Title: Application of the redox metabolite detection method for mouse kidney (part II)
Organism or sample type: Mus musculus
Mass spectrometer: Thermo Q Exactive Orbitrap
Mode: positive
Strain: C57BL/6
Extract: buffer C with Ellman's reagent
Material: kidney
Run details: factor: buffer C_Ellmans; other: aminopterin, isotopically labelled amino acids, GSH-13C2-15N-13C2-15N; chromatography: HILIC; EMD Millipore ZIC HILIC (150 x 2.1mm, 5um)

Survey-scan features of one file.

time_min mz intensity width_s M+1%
14.05 714.894 1.6e5 35 -
14.05 779.702 1.4e5 7 -
14.05 991.616 1.4e5 16 -
14.05 714.392 9.3e4 25 -
14.05 705.139 8.5e4 31 -
14.05 769.060 6.7e4 18 -
14.08 714.811 3.1e5 13 -
14.08 260.171 2.4e5 22 -
14.08 659.825 1.4e5 27 -
14.08 231.069 1.4e5 22 -
14.08 991.741 1.3e5 7 -
14.08 129.102 1.3e5 24 -
14.08 307.161 8.2e4 34 -
14.08 705.389 7.5e4 23 -
14.08 835.261 6.8e4 6 -
14.08 358.200 5.3e4 19 -
14.08 203.070 5.2e4 16 -
14.10 169.095 4.5e5 19 -
14.10 191.077 3.3e5 20 -
14.10 177.102 2.2e5 56 -
14.10 137.103 1.8e5 22 -
14.10 355.155 1.7e5 89 -
14.10 933.229 1.3e5 10 -
14.10 933.581 1.2e5 10 -
14.10 779.427 1.1e5 21 -
14.10 704.974 9.8e4 12 94
14.10 991.428 8.9e4 7 -
14.10 84.081 8.0e4 16 -
14.10 148.110 7.2e4 15 -
14.10 297.041 6.3e4 23 -
14.10 651.052 6.3e4 12 -
14.13 225.052 1.1e5 24 -
14.13 991.867 1.0e5 16 -
14.13 933.287 9.9e4 19 -
14.13 209.075 9.0e4 22 -
14.13 226.086 7.8e4 22 -
14.13 291.024 6.0e4 19 -
14.13 769.150 5.7e4 19 -
14.13 857.570 5.3e4 23 -
14.15 210.108 6.3e4 20 -
14.15 363.046 5.7e4 16 -
14.18 881.828 7.5e4 24 -
14.18 881.773 6.9e4 28 -
14.18 835.099 5.1e4 16 -
14.20 148.060 3.8e5 6 -
14.20 104.107 3.7e5 7 -
14.20 184.073 3.3e5 6 -
14.20 130.050 2.3e5 6 -
14.20 114.066 8.7e4 6 -
14.20 147.076 8.2e4 17 -
14.20 793.395 5.3e4 24 -
14.23 881.493 1.3e5 18 -
14.23 705.056 1.2e5 9 -
14.23 881.659 1.1e5 13 -
14.23 705.223 1.0e5 18 -
14.23 991.554 9.2e4 22 -
14.25 991.679 1.4e5 7 -
14.25 933.522 1.2e5 18 -
14.25 659.671 8.3e4 31 -
14.28 715.061 9.0e4 16 -
14.28 991.804 8.3e4 27 -
14.28 203.223 5.9e4 229 -
14.30 933.404 1.5e5 28 -
14.30 991.493 7.6e4 42 -
14.30 769.242 6.4e4 30 -
14.30 857.270 5.0e4 21 -
14.30 793.745 4.9e4 18 -
14.33 218.186 1.6e5 66 -
14.33 793.697 5.6e4 23 -
14.35 933.345 1.3e5 25 -
14.35 933.700 5.8e4 9 -
14.40 139.050 5.9e4 486 -
14.45 714.727 1.2e5 10 -
14.45 991.929 5.6e4 10 -
14.45 933.110 4.6e4 10 -
14.50 96.957 1.0e5 405 -
14.50 218.864 5.3e4 162 -
14.53 255.097 3.5e5 39 16
14.70 70.065 8.6e4 25 -
14.73 175.111 2.0e5 27 -
14.73 219.083 9.7e4 22 -
14.75 176.116 4.4e5 27 -
14.75 430.001 1.1e5 22 -
14.75 116.071 9.9e4 37 -
14.75 991.746 7.9e4 18 -
14.75 130.933 7.3e4 183 -
14.75 253.096 4.9e4 21 -
14.75 371.315 4.6e4 174 -
14.78 197.101 3.0e5 22 -
14.78 184.124 2.0e5 25 -
14.78 184.889 1.2e5 187 -
14.78 158.092 1.2e5 24 -
14.78 130.098 1.1e5 27 -
14.78 184.130 7.0e4 24 -
14.78 456.938 4.7e4 22 -
14.83 421.322 5.3e4 340 -
14.88 175.128 1.3e5 21 -
14.90 175.131 6.2e4 24 -
14.93 258.110 3.7e5 7 -
14.93 104.107 1.4e5 9 -
